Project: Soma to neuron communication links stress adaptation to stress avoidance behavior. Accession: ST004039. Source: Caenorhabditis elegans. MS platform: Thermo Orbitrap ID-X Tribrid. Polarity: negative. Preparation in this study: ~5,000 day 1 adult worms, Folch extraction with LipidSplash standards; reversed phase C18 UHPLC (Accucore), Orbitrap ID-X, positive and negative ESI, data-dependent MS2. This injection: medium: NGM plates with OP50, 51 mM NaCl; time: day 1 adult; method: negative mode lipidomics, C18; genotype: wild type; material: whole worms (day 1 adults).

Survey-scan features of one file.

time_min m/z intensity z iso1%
6.47 573.291 5.1e4 - -
6.50 536.372 3.5e5 1 38
6.50 256.200 8.5e4 - -
6.50 968.552 7.8e4 - -
6.50 717.449 6.3e4 - -
6.50 513.306 5.4e4 - -
6.52 411.384 3.8e5 1 27
6.52 325.311 1.6e5 - -
6.52 555.462 1.3e5 - -
6.52 499.327 6.4e4 - -
6.52 261.170 5.3e4 - -
6.52 439.379 5.2e4 - -
6.52 479.446 5.2e4 - -
6.52 353.306 4.8e4 - -
6.55 872.543 3.2e5 - -
6.55 533.296 1.2e5 - -
6.55 441.322 7.0e4 - -
6.55 483.332 5.6e4 - -
6.55 462.242 5.2e4 - -
6.55 545.333 5.1e4 - -
6.55 477.306 5.0e4 - -
6.55 543.317 4.9e4 - -
6.55 273.978 4.8e4 - -
6.57 896.564 1.2e5 1 48
6.57 413.254 6.7e4 - -
6.57 469.244 5.5e4 - -
6.57 587.307 5.2e4 - -
6.57 409.332 5.1e4 - -
6.57 455.374 5.0e4 - -
6.57 416.200 4.8e4 - -
6.57 289.993 4.7e4 - -
6.60 870.528 3.7e5 1 65
6.60 587.489 3.5e5 1 36
6.60 311.113 6.7e4 - -
6.60 946.559 5.9e4 - -
6.60 281.103 5.8e4 - -
6.60 411.275 5.6e4 - -
6.60 429.322 5.0e4 - -
6.60 467.337 4.8e4 - -
6.62 884.499 1.2e5 1 57
6.62 325.274 6.5e4 - -
6.62 573.327 6.3e4 - -
6.62 439.343 5.3e4 - -
6.62 483.368 5.1e4 - -
6.62 382.340 4.9e4 - -
6.65 257.212 5.4e4 - -
6.65 497.384 4.8e4 - -
6.68 519.281 1.5e5 - -
6.68 774.528 1.2e5 1 62
6.68 376.169 7.0e4 - -
6.68 485.311 5.7e4 - -
6.68 561.328 5.2e4 - -
6.68 253.181 5.1e4 - -
6.68 409.295 4.9e4 - -
6.68 563.307 4.9e4 - -
6.70 966.546 3.4e5 1 60
6.70 887.518 1.0e5 1 63
6.70 383.316 4.9e4 - -
6.70 491.213 4.6e4 - -
6.73 679.433 9.5e4 - -
6.75 844.570 1.5e5 - -
6.75 521.260 5.9e4 - -
6.78 845.506 1.0e5 - -
6.78 880.569 7.2e4 - -
6.78 768.481 5.7e4 - -
6.78 910.580 5.1e4 - -
6.83 784.512 2.7e5 1 48
6.83 619.333 4.9e4 - -
6.85 705.449 2.1e5 1 42
6.85 379.282 9.2e4 - -
6.85 794.497 8.8e4 - -
6.85 321.192 5.5e4 - -
6.85 337.236 5.1e4 - -
6.85 593.282 5.0e4 - -
6.88 445.353 2.1e5 - -
6.88 888.595 7.3e4 - -
6.88 743.465 5.3e4 - -
6.93 574.450 1.1e5 - -
6.93 818.498 6.8e4 - -
6.93 447.187 6.5e4 - -
6.93 559.348 5.8e4 - -
6.95 563.235 4.4e5 1 37
6.95 507.244 5.4e4 - -
6.95 1025.553 4.7e4 - -
6.98 942.546 3.8e5 1 57
6.98 587.489 2.0e5 - -
6.98 863.518 1.0e5 - -
6.98 776.544 8.6e4 - -
6.98 559.275 6.0e4 - -
6.98 349.186 5.2e4 - -
6.98 353.306 5.0e4 - -
7.00 775.454 1.8e5 1 38
7.00 505.301 6.1e4 - -
7.00 290.132 4.9e4 - -
7.00 459.187 4.9e4 - -
7.00 332.179 4.7e4 - -
7.03 416.237 5.3e4 - -
7.03 499.327 4.7e4 - -
7.06 475.254 1.9e5 - -
7.06 253.144 1.8e5 - -
7.06 339.326 1.6e5 - -
7.06 846.528 1.5e5 1 61
7.06 645.295 1.3e5 1 59
7.06 387.238 9.9e4 - -
7.06 577.322 5.8e4 - -
7.06 357.264 5.4e4 - -
7.06 389.254 5.2e4 - -
7.06 577.286 5.0e4 - -
7.08 796.512 2.2e5 1 39
7.08 760.513 1.8e5 1 44
7.08 428.373 1.0e5 - -
7.08 437.239 6.0e4 - -
7.08 864.521 5.1e4 - -
7.08 321.192 4.7e4 - -
7.11 517.229 7.2e4 - -
7.11 404.200 4.9e4 - -
7.11 563.270 4.7e4 - -
7.13 515.431 8.1e4 - -
7.13 270.215 4.8e4 - -
7.16 415.342 4.0e5 1 30
7.16 379.282 1.9e5 - -
7.16 930.546 1.2e5 1 52
7.16 756.517 1.1e5 - -
7.16 778.501 9.2e4 - -
7.16 505.228 7.7e4 - -
7.16 421.244 6.3e4 - -
7.16 561.255 4.7e4 - -
7.18 323.295 1.3e5 - -
7.18 603.302 5.3e4 - -
7.18 509.260 5.0e4 - -
7.21 503.213 1.4e5 - -
7.21 377.218 1.1e5 - -
7.21 397.259 6.1e4 - -
7.21 551.270 5.0e4 - -
7.23 423.384 3.5e5 1 19
7.23 507.366 3.4e5 1 37
7.23 757.480 1.4e5 - -
7.23 874.558 8.1e4 - -
7.23 519.317 6.6e4 - -
7.23 427.342 5.8e4 - -
7.23 507.280 5.6e4 - -
7.23 471.332 5.0e4 - -
7.26 273.134 4.6e5 - -
7.26 968.561 3.0e5 1 56
7.26 397.332 1.1e5 - -
7.26 858.585 9.8e4 1 52
7.26 435.259 7.0e4 - -
7.26 485.275 6.1e4 - -
7.26 483.368 5.6e4 - -
7.26 559.348 5.4e4 - -
7.26 415.306 5.3e4 - -
7.26 461.311 4.8e4 - -
7.28 368.316 1.2e5 - -
7.28 886.616 1.0e5 1 45
7.28 254.220 6.3e4 - -
7.28 284.122 5.6e4 - -
7.28 682.444 5.5e4 - -
7.28 411.238 5.4e4 - -
7.31 872.543 1.9e5 1 47
7.31 779.485 8.2e4 - -
7.31 476.258 4.7e4 - -
7.33 786.507 4.2e5 1 48
7.33 353.306 5.7e4 - -
7.36 855.501 3.4e5 1 39
7.36 601.504 1.6e5 - -
7.36 889.534 8.8e4 - -
7.36 416.200 4.8e4 - -
7.38 414.358 2.8e5 1 25
7.38 301.093 5.3e4 - -
7.41 457.426 2.5e5 1 39
7.41 963.520 1.2e5 1 56
7.41 801.470 1.0e5 - -
7.41 314.010 6.3e4 - -
7.41 346.158 5.4e4 - -
7.41 334.159 5.3e4 - -
7.41 601.323 5.0e4 - -
7.43 583.457 9.9e4 - -
7.43 281.176 5.6e4 - -
7.43 405.249 4.9e4 - -
7.46 892.530 1.9e5 1 57
7.46 758.533 1.1e5 - -
7.49 290.132 5.1e4 - -
7.51 774.507 7.9e4 - -
7.51 744.517 7.1e4 - -
7.51 577.286 5.7e4 - -
7.54 720.459 2.7e5 1 41
7.54 918.546 1.7e5 1 65
7.54 325.202 9.2e4 - -
7.54 531.244 6.2e4 - -
7.59 601.504 2.5e5 1 32
7.59 389.290 5.7e4 - -
7.61 812.522 3.1e5 1 62
7.61 381.300 5.4e4 - -
7.64 361.223 1.2e5 - -
7.64 501.270 9.1e4 - -
7.64 645.295 8.1e4 - -
7.64 762.506 7.2e4 - -
7.64 910.580 7.2e4 - -
7.64 367.248 6.6e4 - -
7.64 545.333 5.6e4 - -
7.64 499.327 5.0e4 - -
7.64 429.321 5.0e4 - -
7.66 872.543 1.4e5 1 78
7.66 756.517 1.3e5 - -
7.66 889.533 6.4e4 - -
7.66 261.170 5.3e4 - -
7.66 788.534 4.8e4 - -
7.69 968.561 3.3e5 1 60
7.69 763.455 1.7e5 - -
7.69 355.248 8.8e4 - -
7.69 746.475 8.0e4 - -
7.69 463.254 7.0e4 - -
7.69 658.444 6.9e4 - -
7.69 669.449 6.4e4 - -
7.69 409.332 6.3e4 - -
7.69 257.239 6.2e4 - -
7.69 390.312 5.3e4 - -
7.69 619.333 4.8e4 - -
7.71 474.242 4.6e4 - -
7.74 774.528 2.5e5 - -
7.74 736.492 1.3e5 1 49
7.74 758.533 1.2e5 - -
7.74 764.486 8.7e4 1 48
7.76 780.517 1.5e5 - -
7.79 711.447 1.8e5 - -
7.79 790.502 1.7e5 1 40
7.79 866.494 8.7e4 - -
7.79 300.153 5.4e4 - -
7.81 376.205 5.2e4 - -
7.84 793.501 2.9e5 - -
7.84 912.574 1.8e5 1 59
7.84 707.465 1.3e5 - -
7.84 459.369 8.8e4 - -
7.84 465.234 6.4e4 - -
7.84 563.270 5.2e4 - -
7.87 347.207 7.8e4 - -
7.87 697.464 6.3e4 - -
7.89 455.374 1.8e5 1 36
7.92 850.559 4.7e5 1 47
7.92 786.528 4.6e5 1 55
7.92 733.480 3.2e5 - -
7.92 343.212 1.5e5 - -
7.92 375.238 7.7e4 - -
7.92 865.535 7.6e4 1 46
7.92 838.515 5.0e4 - -
7.92 563.307 4.9e4 - -
7.94 944.561 3.4e5 1 48
7.94 869.517 2.0e5 1 57
7.94 257.212 6.1e4 - -
7.97 812.522 4.1e5 1 50
7.97 762.507 1.8e5 1 54
7.97 339.254 7.2e4 - -
7.97 529.301 6.9e4 - -
7.97 746.476 5.9e4 - -
7.97 476.258 5.4e4 - -
7.99 507.478 1.1e5 - -
7.99 575.307 1.0e5 - -
7.99 862.614 9.4e4 1 51
7.99 537.488 5.5e4 - -
7.99 446.247 4.7e4 - -
8.02 543.317 5.3e4 - -
8.02 513.270 5.1e4 - -
8.04 848.543 1.9e5 1 51
8.04 696.460 1.8e5 - -
8.04 756.517 7.4e4 - -
8.04 467.374 6.6e4 - -
8.04 557.296 5.2e4 - -
8.04 587.307 5.0e4 - -
8.07 794.496 4.7e5 1 51
8.07 789.525 9.7e4 - -
8.07 501.306 9.6e4 - -
8.07 483.332 8.1e4 - -
8.07 340.293 6.6e4 - -
8.07 391.233 6.2e4 - -
8.07 353.306 5.9e4 - -
8.07 443.301 5.5e4 - -
8.09 775.531 1.4e5 - -
8.09 442.390 1.3e5 - -
8.09 471.296 6.3e4 - -
8.09 455.301 5.4e4 - -
8.09 551.270 5.2e4 - -
8.09 513.306 4.9e4 - -
8.09 253.181 4.9e4 - -
8.09 453.394 4.8e4 - -
8.12 439.379 3.9e5 1 26
8.12 906.546 2.1e5 1 72
8.12 810.527 1.6e5 1 67
8.12 419.264 9.0e4 - -
8.14 734.475 3.3e5 1 43
8.14 772.491 6.5e4 - -
8.14 373.259 4.8e4 - -
8.17 784.491 3.4e5 1 64
8.17 397.368 2.7e5 1 33
8.17 393.298 2.4e5 - -
8.17 684.460 1.5e5 1 45
8.17 455.228 7.0e4 - -
8.19 763.560 1.0e5 - -
8.19 365.267 7.3e4 - -
8.19 323.150 6.3e4 - -
8.19 371.134 5.1e4 - -
8.19 517.228 4.9e4 - -
8.22 782.533 5.7e4 - -
8.22 744.517 5.5e4 - -
8.22 837.547 5.1e4 - -
8.22 459.187 4.7e4 - -
8.25 777.470 4.5e5 1 50
8.25 780.517 5.4e4 - -
8.25 683.465 5.4e4 - -
8.25 519.402 4.9e4 - -
8.27 920.562 1.4e5 1 51
8.27 932.562 1.3e5 1 59
8.27 314.010 7.0e4 - -
8.27 896.536 4.9e4 - -
8.30 722.475 1.9e5 - -
8.30 821.588 1.5e5 - -
8.30 841.568 1.1e5 - -
8.30 758.497 7.2e4 - -
8.30 473.202 5.8e4 - -
8.30 646.444 5.8e4 - -
8.30 711.479 4.9e4 - -
8.35 759.598 3.3e5 1 52
8.35 778.501 1.7e5 1 47
8.35 295.155 5.8e4 - -
8.35 301.093 5.2e4 - -
8.37 759.497 1.4e5 - -
8.37 615.520 8.7e4 - -
8.40 695.464 1.3e5 1 61
8.40 305.124 5.1e4 - -
8.42 707.465 3.6e5 1 44
8.42 876.574 2.0e5 1 47
8.42 971.580 1.3e5 - -
8.42 637.253 1.2e5 - -
8.42 352.322 9.7e4 - -
8.42 281.103 5.0e4 - -
8.45 577.232 2.0e5 1 47
8.45 397.186 1.0e5 - -
8.45 374.190 8.1e4 - -
8.45 891.549 5.5e4 - -
8.45 289.992 4.8e4 - -
8.45 520.284 4.7e4 - -
8.47 684.460 4.2e5 1 40
8.47 792.517 6.2e4 - -
8.50 762.528 2.7e5 1 41
8.50 970.577 2.6e5 - -
8.50 874.559 1.1e5 1 60
8.50 888.632 7.0e4 - -
8.50 972.583 5.1e4 - -
8.50 297.047 4.9e4 - -
8.50 305.248 4.8e4 - -
8.50 323.150 4.8e4 - -
8.53 758.533 1.9e5 1 51
8.53 313.078 1.5e5 - -
8.53 337.311 1.0e5 - -
8.53 738.506 7.7e4 - -
8.53 888.516 7.3e4 - -
8.53 499.327 5.8e4 - -
8.53 411.202 5.4e4 - -
8.58 770.497 1.1e5 - -
8.58 786.507 1.1e5 - -
8.58 883.530 9.3e4 1 72
8.58 795.517 7.4e4 - -
8.60 758.497 5.6e4 - -
8.60 404.200 4.8e4 - -
8.63 672.460 1.8e5 1 41
8.65 796.512 2.0e5 1 44
8.65 709.480 1.9e5 - -
8.65 839.440 1.2e5 1 75
8.65 882.546 8.6e4 - -
8.65 257.239 5.1e4 - -
8.65 302.169 5.1e4 - -
8.68 684.460 2.2e5 - -
8.68 671.465 1.6e5 - -
8.68 469.244 5.2e4 - -
8.68 349.186 5.1e4 - -
8.68 557.369 5.0e4 - -
8.70 721.480 2.6e5 - -
8.70 383.171 7.3e4 - -
8.70 281.176 6.1e4 - -
8.70 258.142 5.8e4 - -
8.70 563.270 5.1e4 - -
8.70 321.192 4.7e4 - -
8.70 439.306 4.7e4 - -
8.73 920.562 1.2e5 - -
8.73 545.260 6.6e4 - -
8.73 267.160 4.8e4 - -
8.75 271.191 1.7e5 - -
8.75 946.577 9.6e4 - -
8.75 478.273 5.3e4 - -
8.75 365.267 5.3e4 - -
8.75 469.316 4.7e4 - -
8.78 637.254 1.9e5 1 41
8.78 403.233 1.5e5 - -
8.78 759.496 1.3e5 - -
8.78 427.342 6.4e4 - -
8.78 753.470 5.6e4 - -
8.80 577.232 2.2e5 1 37
8.80 859.533 1.1e5 - -
8.80 719.486 9.5e4 - -
8.80 545.333 5.3e4 - -
8.80 461.311 5.2e4 - -
